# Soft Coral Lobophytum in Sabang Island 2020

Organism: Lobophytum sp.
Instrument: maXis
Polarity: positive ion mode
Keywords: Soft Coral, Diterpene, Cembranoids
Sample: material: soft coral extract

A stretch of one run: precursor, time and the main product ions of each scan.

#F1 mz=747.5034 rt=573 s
184.052   100; 747.504   86; 497.305   13; 185.054   7; 491.256   5; 744.588   5; 498.310   5; 745.599   3

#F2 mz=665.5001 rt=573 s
147.988   100; 558.482   96; 665.497   87; 540.472   75; 541.477   43; 559.487   39; 129.975   27; 560.499   25; 542.486   19; 662.491   17; 375.242   16; 663.489   14; 622.024   11; 561.499   10; 376.245   9; 297.196   8; 161.107   8; 261.094   7

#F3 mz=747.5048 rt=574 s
747.504   100; 184.051   42; 497.305   17; 491.257   8; 498.309   4; 185.055   3; 744.596   2; 745.595   2; 313.261   2; 492.262   2; 687.477   1

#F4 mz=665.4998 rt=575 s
147.988   100; 558.485   88; 665.501   79; 540.471   78; 559.488   33; 541.477   32; 560.497   24; 129.975   20; 375.244   19; 662.476   16; 663.470   16; 542.487   15; 662.529   9; 622.033   7; 543.494   7; 538.520   7; 376.244   6; 597.444   5

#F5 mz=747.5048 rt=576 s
184.052   100; 747.504   30; 497.304   7; 185.054   6; 744.593   5; 745.594   5; 353.297   4; 603.538   3

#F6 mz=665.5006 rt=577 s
665.501   100; 558.482   93; 147.987   93; 540.474   87; 541.476   56; 559.489   36; 542.487   29; 129.976   22; 560.504   22; 538.518   13; 297.190   11; 284.798   10; 622.024   10; 261.095   10; 561.507   9; 662.476   8; 84.994   8; 184.867   8

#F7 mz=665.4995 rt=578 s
540.472   100; 665.500   99; 147.988   87; 558.484   81; 541.477   31; 559.482   27; 560.497   21; 542.488   20; 129.974   13; 663.470   11; 121.071   11; 538.518   10; 297.196   9; 622.025   8; 175.089   8; 543.492   7; 416.256   7; 561.500   7

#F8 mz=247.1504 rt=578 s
124.058   100; 148.060   32; 165.089   12; 107.029   11; 80.912   6; 125.057   6; 93.035   5; 79.020   4

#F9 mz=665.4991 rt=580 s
558.484   100; 147.988   71; 540.474   66; 665.499   65; 541.478   26; 559.489   23; 560.500   19; 542.483   18; 622.027   13; 129.976   12; 561.502   11; 663.467   10; 416.253   9; 84.993   8; 538.516   8; 284.800   7; 662.472   7; 543.508   6

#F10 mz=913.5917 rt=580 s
913.591   100; 684.526   27; 683.524   25; 911.727   19; 517.280   18; 910.717   17; 910.625   10; 911.640   10; 851.561   9; 305.963   8; 104.079   8; 911.584   7; 910.533   6; 909.546   6; 597.443   6; 184.054   6; 659.367   6; 909.714   6

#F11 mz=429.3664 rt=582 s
165.067   100; 177.069   23; 163.087   18; 191.085   17; 429.364   13; 205.103   12; 219.119   9; 427.298   8; 166.070   8; 367.182   6; 149.071   6; 427.203   6; 178.074   5; 187.091   5; 175.089   5; 137.071   4; 289.204   4; 247.152   4

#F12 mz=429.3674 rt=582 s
165.067   100; 177.069   20; 163.089   19; 429.368   15; 191.087   15; 205.102   14; 219.119   10; 149.071   10; 166.071   9; 427.204   7; 187.091   6; 137.069   6; 427.293   6; 233.138   5; 367.186   5; 177.105   5; 135.056   5; 173.111   5

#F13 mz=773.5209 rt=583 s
184.052   100; 773.520   91; 355.059   23; 497.307   17; 359.019   11; 299.049   10; 371.093   9; 284.996   8; 185.056   8; 223.046   7; 356.062   7; 517.274   7; 771.572   6; 341.008   5; 313.265   5; 498.312   5; 429.086   4; 360.022   4

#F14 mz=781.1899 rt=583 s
781.190   100; 184.052   16; 358.229   11; 357.059   9; 355.058   8; 356.061   7; 223.046   5; 299.049   4; 431.082   4; 358.054   4; 359.020   4; 639.546   3; 361.018   3; 340.221   3; 300.048   3; 779.514   3; 149.022   2; 371.092   2

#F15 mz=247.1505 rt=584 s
124.059   100; 148.063   22; 165.091   10; 125.059   6; 83.025   5; 108.033   4; 228.212   4; 205.093   4; 106.058   4

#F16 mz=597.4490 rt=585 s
595.432   100; 597.448   68; 551.406   25; 339.181   15; 594.412   14; 579.440   13; 580.440   12; 343.213   11; 283.149   10; 552.410   10; 341.198   9; 565.431   7; 325.199   6; 485.360   6; 226.931   5; 135.054   5; 184.867   5; 133.072   5

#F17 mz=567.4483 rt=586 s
168.076   100; 567.445   28; 282.265   10; 310.302   7; 169.080   6; 313.264   3; 281.280   3

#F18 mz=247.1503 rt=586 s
124.058   100; 148.062   27; 83.026   12; 107.030   12; 165.092   9; 163.086   5; 116.938   4; 230.876   4

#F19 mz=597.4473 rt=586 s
595.433   100; 597.445   66; 343.213   18; 341.198   17; 594.421   17; 339.185   15; 551.407   10; 325.206   9; 321.233   7; 323.186   6; 579.437   6; 326.207   6; 344.217   5; 184.869   5; 565.423   5; 95.053   4; 580.445   4; 327.222   4

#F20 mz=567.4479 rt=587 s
168.076   100; 567.448   30; 169.080   8; 282.266   6; 310.299   3

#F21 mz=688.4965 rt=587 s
432.248   100; 433.250   25; 368.248   14; 685.504   7; 688.489   7; 369.252   7; 434.246   6; 686.005   4; 685.448   3; 686.510   3

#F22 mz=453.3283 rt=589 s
187.015   100; 453.326   14; 188.020   11; 184.863   3

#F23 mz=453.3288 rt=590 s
187.015   100; 188.019   12; 453.329   10; 205.028   3

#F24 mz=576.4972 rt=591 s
260.222   100; 280.250   54; 278.233   35; 261.225   25; 540.479   21; 95.052   19; 243.194   19; 376.313   18; 574.454   14; 573.445   14; 109.070   14; 522.466   14; 145.075   13; 159.093   12; 281.253   11; 123.087   10; 510.461   10; 494.467   8

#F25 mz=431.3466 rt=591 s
165.067   100; 167.047   35; 191.087   24; 166.071   20; 177.070   20; 163.088   17; 205.105   16; 151.050   15; 429.369   14; 149.071   11; 165.032   10; 175.089   9; 431.348   8; 247.150   6; 173.109   6; 187.088   6; 179.084   6; 203.091   5

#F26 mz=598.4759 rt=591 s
598.477   100; 341.201   20; 595.430   19; 596.433   11; 579.439   9; 580.441   5; 289.164   5; 581.453   4; 339.297   4; 343.211   4; 596.557   4; 342.208   4; 339.185   4; 311.187   3; 283.156   3; 200.933   3; 411.242   3; 325.204   3

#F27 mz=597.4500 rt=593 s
597.448   100; 595.433   79; 579.433   18; 341.198   18; 339.183   17; 343.213   12; 253.203   11; 594.451   10; 497.389   10; 580.444   9; 147.091   9; 594.412   9; 326.204   9; 594.674   9; 323.184   8; 340.185   8; 149.106   7; 161.075   7

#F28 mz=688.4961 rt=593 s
432.248   100; 685.514   30; 686.005   25; 368.248   24; 433.255   24; 686.506   22; 688.491   19; 685.435   12; 434.250   8; 686.440   8; 370.263   7; 369.254   6; 625.486   5; 169.973   5; 684.989   5; 435.251   5; 307.188   4; 373.189   4

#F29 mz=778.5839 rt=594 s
778.584   100; 184.051   21; 353.297   3; 185.052   3; 775.544   2; 775.651   2; 639.530   2; 640.544   1; 338.175   1; 776.664   1; 281.039   1; 776.564   1; 309.208   1; 383.364   1; 355.057   1; 358.231   1; 325.205   1; 375.279   1

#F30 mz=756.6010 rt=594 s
276.255   100; 558.521   29; 259.227   16; 277.257   16; 184.051   15; 300.276   15; 576.535   12; 559.521   11; 294.262   10; 396.339   10; 560.534   7; 577.537   7; 738.591   6; 133.074   6; 754.605   6; 247.227   6; 689.496   6; 687.487   5

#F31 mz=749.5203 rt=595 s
749.521   100; 497.305   18; 581.451   17; 325.202   16; 184.052   15; 582.453   8; 493.274   8; 746.600   6; 326.209   5; 498.304   3; 747.593   2; 361.267   2; 185.057   2; 583.456   2; 147.092   1; 171.092   1; 107.054   1; 383.360   1

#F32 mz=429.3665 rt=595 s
165.067   100; 427.300   38; 163.088   37; 427.201   37; 367.178   27; 177.069   21; 205.100   17; 191.087   16; 429.371   16; 135.054   11; 184.867   11; 166.073   11; 161.069   10; 158.939   9; 219.120   8; 137.067   7; 368.184   7; 179.082   7

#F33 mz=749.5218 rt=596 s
749.522   100; 497.306   15; 493.274   8; 184.053   7; 498.310   5; 746.603   4; 581.452   3; 325.203   3; 313.263   2; 494.277   2; 746.471   2; 747.602   1; 582.464   1; 326.201   1; 361.267   1; 747.491   1; 745.597   1; 239.220   1

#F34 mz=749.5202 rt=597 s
749.520   100; 497.304   18; 493.274   8; 498.309   5; 184.052   3; 494.278   2; 313.263   2; 746.598   1; 314.264   1; 239.218   1; 91.006   1; 475.323   1; 499.311   1; 471.289   1; 185.020   1; 747.612   1

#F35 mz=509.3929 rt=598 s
509.393   100; 256.245   16; 283.247   13; 341.199   8; 339.184   8; 507.326   6; 107.934   6; 356.383   4; 284.251   3; 340.184   3; 101.029   3; 254.232   3; 123.055   3; 184.866   2; 507.293   2; 157.077   2; 381.792   2; 80.911   2

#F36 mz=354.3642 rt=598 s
354.364   100; 93.036   3; 299.142   3; 107.054   3; 186.162   2

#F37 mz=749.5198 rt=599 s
749.520   100; 497.305   17; 493.275   11; 498.307   5; 184.051   4; 313.262   2; 494.280   2; 746.600   2; 239.219   1; 499.314   1; 314.269   1; 185.054   1; 127.011   1; 243.068   1; 475.321   1; 747.610   1; 747.556   1; 96.998   1

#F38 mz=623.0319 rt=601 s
623.030   100; 540.003   72; 477.985   34; 558.015   22; 393.963   15; 475.990   14; 455.983   12; 413.969   10; 541.007   8; 415.967   7; 331.944   7; 262.238   7; 457.977   5; 125.964   5; 353.951   5; 478.982   4; 289.932   4; 395.960   4

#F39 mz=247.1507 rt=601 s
124.058   100; 148.061   25; 107.030   10; 165.091   8; 135.943   5; 125.061   5; 206.110   4

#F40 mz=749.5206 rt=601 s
612.497   100; 749.518   81; 184.051   49; 613.498   36; 497.304   19; 746.603   17; 747.562   12; 746.537   9; 581.444   9; 747.508   9; 383.353   9; 579.438   8; 185.056   7; 745.601   7; 614.502   6; 498.312   5; 474.185   5; 189.141   5

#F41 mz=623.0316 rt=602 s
623.031   100; 540.004   76; 477.984   28; 558.013   27; 475.989   19; 455.980   15; 415.967   14; 393.963   14; 413.970   11; 331.942   10; 541.009   9; 289.932   6; 559.022   6; 457.977   5; 290.915   5; 373.954   5; 351.950   4; 291.925   4

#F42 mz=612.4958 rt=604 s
612.496   100; 133.075   2; 609.677   2; 609.445   2; 357.226   1; 609.743   1; 180.039   1; 610.422   1; 359.215   1; 609.493   1; 310.298   1; 346.260   1; 105.039   1; 354.193   1; 152.007   1; 594.478   1; 609.334   1; 84.993   1

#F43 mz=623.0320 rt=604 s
623.032   100; 540.005   84; 477.985   32; 558.014   32; 455.985   18; 393.963   18; 475.994   16; 415.966   13; 413.971   13; 331.943   11; 541.005   10; 353.947   7; 620.469   6; 351.950   5; 559.014   5; 289.928   5; 621.452   5; 478.986   4

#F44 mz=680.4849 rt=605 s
612.495   100; 613.500   45; 614.500   10; 119.055   5; 677.481   4; 327.216   4; 84.994   4; 680.493   3

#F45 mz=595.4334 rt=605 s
595.432   100; 593.440   4; 341.202   3; 592.676   3; 592.476   3; 343.217   2; 593.678   2; 339.183   2; 310.296   1; 133.073   1; 531.432   1; 310.214   1; 325.200   1; 95.055   1; 123.087   1; 309.210   1; 556.514   1; 271.142   1

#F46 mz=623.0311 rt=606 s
623.032   100; 540.004   69; 477.985   24; 558.016   22; 393.961   18; 475.993   17; 413.972   13; 455.983   12; 415.968   9; 541.010   6; 457.980   6; 331.942   5; 333.939   4; 262.240   4; 620.466   4; 311.937   4; 351.951   3; 289.927   3

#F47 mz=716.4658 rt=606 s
716.465   100; 460.219   20; 462.215   7; 461.222   6; 184.051   3; 325.200   2; 424.242   2; 463.221   1; 680.486   1; 713.483   1; 581.456   1; 497.271   1; 713.536   1; 498.269   1; 714.541   1; 714.495   1; 487.386   1

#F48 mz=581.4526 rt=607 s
325.203   100; 581.453   58; 326.206   23; 107.054   17; 159.092   7; 579.438   7; 267.195   6; 133.074   5; 145.075   4; 173.110   4; 147.091   4; 211.129   4; 327.213   4

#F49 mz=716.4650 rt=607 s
716.465   100; 460.217   20; 462.217   9; 461.224   5; 497.277   4; 184.052   3; 581.452   2; 325.201   2; 463.219   2; 424.241   2; 713.486   2; 713.539   2; 680.484   1; 714.540   1; 486.384   1; 428.367   1; 582.461   1; 326.206   1

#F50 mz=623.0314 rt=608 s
623.032   100; 540.004   79; 477.985   36; 558.016   28; 393.964   19; 475.989   17; 455.985   16; 413.972   13; 541.005   11; 331.943   11; 415.966   10; 351.952   8; 395.960   6; 457.979   6; 621.444   5; 269.922   5; 353.951   5; 559.018   4

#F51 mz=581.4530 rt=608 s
325.202   100; 581.452   61; 326.206   21; 107.055   20; 579.440   19; 578.445   8; 159.093   6; 267.195   6; 173.109   6; 147.090   5; 145.076   5; 105.038   4; 327.213   4; 121.072   4; 187.128   3; 79.018   3; 133.074   3; 119.058   3

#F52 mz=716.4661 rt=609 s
716.465   100; 460.218   40; 462.217   13; 461.222   11; 497.276   9; 184.051   5; 578.506   5; 576.491   4; 713.516   4; 463.227   3; 714.542   3; 424.235   3; 428.373   3; 577.497   3; 714.492   2; 547.427   2; 147.089   2; 712.990   2

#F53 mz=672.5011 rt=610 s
416.253   100; 417.257   29; 352.252   19; 418.254   6; 353.256   5; 672.498   3

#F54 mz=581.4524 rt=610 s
581.453   100; 325.202   83; 579.437   80; 326.205   22; 327.220   15; 578.447   8; 578.508   7; 323.188   7; 107.055   6; 267.193   6; 145.074   4; 121.073   4; 147.094   4; 157.076   4; 119.057   4; 135.096   3; 173.106   3; 159.092   3

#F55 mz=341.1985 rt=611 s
341.197   100; 339.183   28; 175.123   9; 339.151   8; 211.127   7; 123.054   7; 109.072   6; 137.067   6; 177.141   6

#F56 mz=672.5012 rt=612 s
416.253   100; 417.256   27; 352.252   22; 418.254   7; 353.256   6; 672.500   3

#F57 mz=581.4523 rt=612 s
579.436   100; 581.452   71; 325.202   39; 327.219   11; 326.207   9; 578.424   7; 107.055   4; 262.237   4; 159.093   4

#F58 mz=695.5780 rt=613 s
558.485   100; 330.269   57; 248.185   47; 312.186   35; 559.489   31; 108.016   31; 693.533   17; 331.268   16; 692.553   14; 189.141   13; 274.200   12; 287.223   12; 245.212   10; 231.157   9; 205.141   9; 693.458   8; 95.053   8; 121.070   7

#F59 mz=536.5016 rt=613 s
262.238   100; 263.241   22; 280.250   20; 250.237   7; 256.248   4; 281.253   4; 518.489   3; 94.032   3

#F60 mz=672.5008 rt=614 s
416.253   100; 417.256   26; 352.252   26; 672.500   16; 353.255   7; 418.254   7

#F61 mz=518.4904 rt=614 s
262.238   100; 263.242   21; 280.249   20; 250.236   9; 256.249   4; 94.032   4; 281.254   4; 518.492   3

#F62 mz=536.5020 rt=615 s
262.238   100; 263.242   22; 280.250   19; 250.238   8; 281.253   4; 94.032   4; 256.248   3

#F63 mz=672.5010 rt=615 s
416.253   100; 417.257   28; 352.252   25; 672.500   20; 353.255   8; 418.254   6

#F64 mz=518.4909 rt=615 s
262.238   100; 263.244   22; 280.249   17; 250.237   10; 281.254   4; 94.032   3; 500.476   3; 515.357   3

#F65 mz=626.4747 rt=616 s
623.031   100; 558.486   83; 624.035   31; 559.488   26; 623.461   18; 626.484   12; 624.515   12; 541.006   11; 624.476   11; 369.229   8; 560.499   8; 622.029   7; 307.191   6; 99.011   5; 355.060   5; 559.017   5; 367.215   5; 563.444   4

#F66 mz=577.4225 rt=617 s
577.422   100; 321.172   13; 322.177   4; 339.185   3; 323.190   2; 575.456   2; 575.422   2; 325.199   1; 574.452   1; 324.189   1; 327.216   1; 105.037   1

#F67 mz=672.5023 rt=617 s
416.253   100; 672.501   30; 417.256   29; 352.253   27; 353.257   10; 418.252   7; 669.583   6; 608.502   4; 670.539   3

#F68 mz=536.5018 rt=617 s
262.238   100; 263.241   22; 280.250   17; 282.267   15; 264.253   10; 250.237   8; 281.256   4; 534.461   4; 256.249   4; 283.269   4; 251.240   4; 355.062   3; 245.210   3

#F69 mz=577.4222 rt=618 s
577.421   100; 321.172   16; 322.174   6; 575.463   5; 339.181   5; 323.186   4; 575.409   3; 196.074   2; 341.196   2; 325.196   1; 197.079   1; 123.086   1; 131.058   1; 109.071   1; 159.095   1; 319.213   1; 296.315   1; 81.034   1

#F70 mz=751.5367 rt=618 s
751.536   100; 497.305   16; 495.292   7; 498.308   5; 184.049   1; 496.295   1; 311.247   1; 383.356   1; 499.309   1; 749.573   1; 749.518   1; 589.481   1; 313.267   1; 151.124   1; 500.317   1; 580.442   1; 581.454   1; 361.269   1

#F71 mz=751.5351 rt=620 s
751.536   100; 497.305   19; 498.306   6; 495.289   5; 749.581   2; 184.054   2; 313.262   2; 749.515   2; 95.053   2; 582.464   2; 581.439   2; 239.220   1; 496.291   1; 311.246   1; 361.259   1; 748.593   1; 682.512   1; 314.259   1

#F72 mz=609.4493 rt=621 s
609.449   100; 353.199   24; 354.203   6; 607.469   5; 357.228   2; 355.211   1; 283.267   1; 119.057   1; 352.381   1; 299.291   1; 606.488   1; 296.323   1; 133.071   1; 340.319   1; 353.389   1; 101.037   1

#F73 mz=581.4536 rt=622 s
581.454   100; 579.439   24; 325.202   15; 327.219   13; 329.234   10; 323.186   9; 326.205   4; 578.432   3; 282.268   3; 537.524   2; 299.294   2; 579.355   2; 119.057   2; 159.093   2; 321.168   2; 513.426   2; 357.190   2; 201.107   2

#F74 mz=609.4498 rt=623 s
609.448   100; 353.198   31; 607.432   10; 354.203   5; 549.425   4; 296.314   3; 355.208   3; 282.269   3; 351.184   3; 606.482   3; 340.301   3; 121.073   2; 145.077   2; 137.071   2; 341.201   2; 223.125   2; 550.422   2; 553.454   2
